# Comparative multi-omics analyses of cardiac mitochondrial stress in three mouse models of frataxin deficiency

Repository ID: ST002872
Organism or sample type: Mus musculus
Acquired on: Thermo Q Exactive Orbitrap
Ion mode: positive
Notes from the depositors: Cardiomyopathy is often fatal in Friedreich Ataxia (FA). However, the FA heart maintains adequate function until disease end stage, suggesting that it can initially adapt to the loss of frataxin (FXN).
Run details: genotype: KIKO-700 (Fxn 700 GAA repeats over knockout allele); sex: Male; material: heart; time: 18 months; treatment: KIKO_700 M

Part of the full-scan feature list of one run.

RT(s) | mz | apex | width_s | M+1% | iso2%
506 | 157.097 | 1.1e5 | 17 | - | -
506 | 347.108 | 9.7e4 | 14 | - | -
506 | 299.119 | 7.1e4 | 10 | - | -
506 | 116.076 | 6.8e4 | 12 | - | -
506 | 146.019 | 6.1e4 | 32 | - | -
506 | 261.070 | 5.8e4 | 15 | - | -
506 | 391.059 | 5.4e4 | 12 | - | -
506 | 356.075 | 4.3e4 | 7 | - | -
506 | 172.133 | 4.2e4 | 46 | - | -
506 | 198.061 | 3.3e4 | 12 | - | -
506 | 107.070 | 2.8e4 | 31 | - | -
506 | 241.086 | 2.7e4 | 10 | - | -
506 | 161.092 | 2.7e4 | 10 | - | -
506 | 220.043 | 2.5e4 | 9 | - | -
507 | 168.102 | 2.2e5 | 15 | - | -
507 | 240.066 | 5.9e4 | 91 | - | -
507 | 133.076 | 3.5e4 | 44 | - | -
507 | 256.068 | 3.2e4 | 11 | - | -
508 | 258.040 | 1.4e5 | 12 | - | -
508 | 138.055 | 1.3e5 | 10 | - | -
508 | 116.066 | 1.3e5 | 17 | - | -
508 | 104.102 | 6.7e4 | 7 | - | -
508 | 198.169 | 3.9e4 | 73 | - | -
508 | 280.022 | 3.4e4 | 6 | - | -
508 | 759.223 | 2.9e4 | 21 | - | -
509 | 104.111 | 2.5e5 | 16 | - | -
509 | 688.157 | 9.5e4 | 14 | - | -
509 | 164.067 | 8.9e4 | 94 | - | -
509 | 242.062 | 7.3e4 | 10 | - | -
509 | 299.066 | 5.2e4 | 10 | - | -
509 | 231.171 | 5.0e4 | 15 | - | -
509 | 171.138 | 3.3e4 | 49 | - | -
509 | 139.998 | 3.1e4 | 34 | - | -
509 | 301.991 | 2.8e4 | 6 | - | -
509 | 106.046 | 2.5e4 | 15 | - | -
511 | 88.112 | 2.6e5 | 22 | - | -
511 | 218.103 | 5.1e4 | 87 | - | -
511 | 235.067 | 4.4e4 | 12 | - | -
511 | 153.041 | 3.8e4 | 12 | - | -
511 | 185.059 | 3.8e4 | 37 | - | -
